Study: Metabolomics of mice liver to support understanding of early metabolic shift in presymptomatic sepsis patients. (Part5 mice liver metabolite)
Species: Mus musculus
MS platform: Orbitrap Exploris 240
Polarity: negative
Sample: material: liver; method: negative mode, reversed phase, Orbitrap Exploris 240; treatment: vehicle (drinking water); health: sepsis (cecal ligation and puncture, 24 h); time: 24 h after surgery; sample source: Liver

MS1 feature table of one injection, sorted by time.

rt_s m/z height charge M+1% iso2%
748 325.906 3.6e4 - - -
749 124.891 4.4e4 - - -
749 468.816 3.9e4 - - -
751 527.807 2.1e5 - - -
751 500.784 2.1e5 - - -
751 338.874 1.5e5 - - -
751 465.787 9.5e4 - - -
751 114.949 4.5e4 - - -
751 102.934 7.5e4 - - -
751 309.857 4.7e4 - - -
751 582.881 4.3e4 - - -
751 517.779 3.6e4 - - -
752 285.853 4.2e4 - - -
752 216.871 4.0e4 - - -
752 228.897 3.6e4 - - -
753 223.901 1.2e5 - - -
753 121.923 5.6e4 - - -
753 136.906 4.8e4 - - -
755 289.895 4.0e4 - - -
756 218.952 4.6e4 - - -
757 544.819 4.0e4 - - -
757 86.947 3.8e4 - - -
757 335.881 3.7e4 - - -
757 343.893 4.1e4 - - -
759 500.784 2.4e5 - - -
759 115.921 2.0e5 - - -
759 338.874 1.7e5 - - -
759 98.939 1.7e5 - - -
759 99.926 1.5e5 - - -
759 183.856 1.4e5 - - -
759 132.923 1.3e5 - - -
759 597.790 9.2e4 - - -
759 158.939 8.9e4 - - -
759 201.866 8.9e4 - - -
759 147.947 5.8e4 - - -
759 174.926 4.8e4 - - -
759 357.922 4.1e4 - - -
759 657.716 4.0e4 - - -
759 654.720 3.7e4 - - -
759 223.902 1.4e5 - - -
759 241.914 6.2e4 - - -
759 673.742 5.2e4 - - -
759 550.799 4.9e4 - - -
759 365.884 4.6e4 - - -
759 306.859 3.7e4 - - -
759 305.870 3.7e4 - - -
760 223.951 4.3e4 - - -
761 297.925 3.9e4 - - -
761 588.820 3.9e4 - - -
761 166.994 3.7e4 - - -
762 426.829 3.7e4 - - -
763 162.934 4.0e4 - - -
764 793.690 3.6e4 - - -
765 338.874 2.5e5 - - -
765 132.923 2.3e5 - - -
765 98.939 2.0e5 - - -
765 525.808 1.9e5 1 19 -
765 219.951 1.6e5 - - -
765 498.786 1.5e5 - - -
765 183.856 1.2e5 - - -
765 212.911 1.2e5 - - -
765 158.939 1.2e5 - - -
765 350.858 1.1e5 - - -
765 102.933 9.5e4 - - -
765 175.962 7.9e4 - - -
765 83.931 7.1e4 - - -
765 262.858 7.1e4 - - -
765 202.929 6.5e4 - - -
765 561.865 6.4e4 - - -
765 496.790 5.7e4 - - -
765 127.942 5.4e4 - - -
765 165.844 5.1e4 - - -
765 678.796 5.1e4 - - -
765 104.929 4.6e4 - - -
765 178.961 4.1e4 - - -
765 557.871 4.4e4 - - -
765 437.814 3.6e4 - - -
767 193.839 3.8e4 - - -
768 522.776 3.7e4 - - -
768 251.938 3.6e4 - - -
769 146.884 3.8e4 - - -
770 102.934 8.0e4 - - -
771 214.926 3.6e4 - - -
772 654.806 5.7e4 - - -
772 384.874 3.9e4 - - -
772 579.811 3.8e4 - - -
772 274.960 4.0e4 - - -
773 294.880 4.4e4 - - -
773 155.897 4.2e4 - - -
774 346.864 4.4e4 - - -
774 175.961 4.4e4 - - -
774 204.974 4.1e4 - - -
776 284.878 3.7e4 - - -
776 174.926 4.7e4 - - -
776 624.755 3.9e4 - - -
776 171.947 3.7e4 - - -
778 223.901 1.0e5 - - -
778 102.934 8.4e4 - - -
778 582.881 4.9e4 - - -
778 579.812 3.8e4 - - -
778 394.817 3.7e4 - - -
778 557.871 4.0e4 - - -
779 372.901 3.8e4 - - -
780 503.156 4.5e4 - - -
780 477.141 1.2e5 - - -
780 536.166 8.4e4 - - -
780 487.170 8.2e4 - - -
780 542.180 4.3e4 - - -
780 276.896 3.9e4 - - -
780 266.896 3.7e4 - - -
780 451.808 3.6e4 - - -
781 766.054 1.1e5 1 41 27
781 756.024 6.1e4 - - -
781 479.138 5.3e4 - - -
781 526.137 5.0e4 - - -
781 288.936 4.6e4 - - -
781 155.897 4.5e4 - - -
781 308.864 4.5e4 - - -
781 620.122 4.0e4 - - -
782 474.192 1.5e5 1 30 -
782 429.267 7.1e4 - - -
782 458.129 4.2e4 - - -
782 672.780 3.9e4 - - -
782 101.981 3.7e4 - - -
782 463.890 3.6e4 - - -
783 462.878 7.5e4 - - -
783 102.934 7.2e4 - - -
783 340.203 3.8e4 - - -
784 178.904 4.5e4 - - -
785 251.915 3.7e4 - - -
786 223.901 1.2e5 - - -
786 219.951 1.1e5 - - -
786 200.859 6.5e4 - - -
786 121.923 5.1e4 - - -
786 83.931 4.5e4 - - -
786 171.947 3.6e4 - - -
788 270.971 4.3e4 - - -
788 489.825 3.9e4 - - -
790 224.909 4.6e4 - - -
790 218.952 3.7e4 - - -
790 204.018 4.5e4 - - -
791 264.889 4.0e4 - - -
792 250.884 4.2e4 - - -
792 544.818 4.0e4 - - -
792 673.742 4.4e4 - - -
792 403.849 4.0e4 - - -
792 418.846 3.7e4 - - -
794 102.934 8.6e4 - - -
794 793.690 4.3e4 - - -
794 127.942 4.6e4 - - -
794 209.919 4.4e4 - - -
794 346.864 4.0e4 - - -
795 200.859 2.8e5 - - -
795 515.823 2.6e5 - - -
795 219.951 1.4e5 - - -
795 527.808 1.3e5 - - -
795 500.784 1.1e5 - - -
795 338.874 1.1e5 - - -
795 132.923 5.4e4 - - -
795 223.951 5.2e4 - - -
795 162.934 4.7e4 - - -
795 83.931 4.3e4 - - -
795 262.858 4.1e4 - - -
795 654.721 4.0e4 - - -
796 656.715 1.6e5 - - -
796 561.865 4.6e4 - - -
796 611.717 3.7e4 - - -
796 136.906 3.6e4 - - -
796 174.926 5.2e4 - - -
796 241.914 5.1e4 - - -
796 319.890 4.0e4 - - -
796 248.922 3.9e4 - - -
798 518.831 4.4e4 - - -
798 522.776 3.9e4 - - -
798 455.786 3.8e4 - - -
798 384.873 3.6e4 - - -
798 102.934 7.8e4 - - -
798 367.877 4.1e4 - - -
799 223.901 1.2e5 - - -
799 192.890 4.0e4 - - -
799 175.962 6.1e4 - - -
799 146.884 4.4e4 - - -
799 176.949 3.9e4 - - -
800 102.933 8.1e4 - - -
800 256.868 4.1e4 - - -
801 104.929 4.6e4 - - -
801 297.925 4.2e4 - - -
803 619.767 4.6e4 - - -
803 219.951 1.4e5 - - -
803 556.720 5.2e4 - - -
803 178.904 4.3e4 - - -
803 474.781 3.7e4 - - -
805 251.938 4.4e4 - - -
805 155.897 4.4e4 - - -
806 241.914 4.4e4 - - -
807 327.831 4.9e4 - - -
807 594.838 4.1e4 - - -
807 117.000 3.8e4 - - -
807 172.894 4.6e4 - - -
809 101.981 3.6e4 - - -
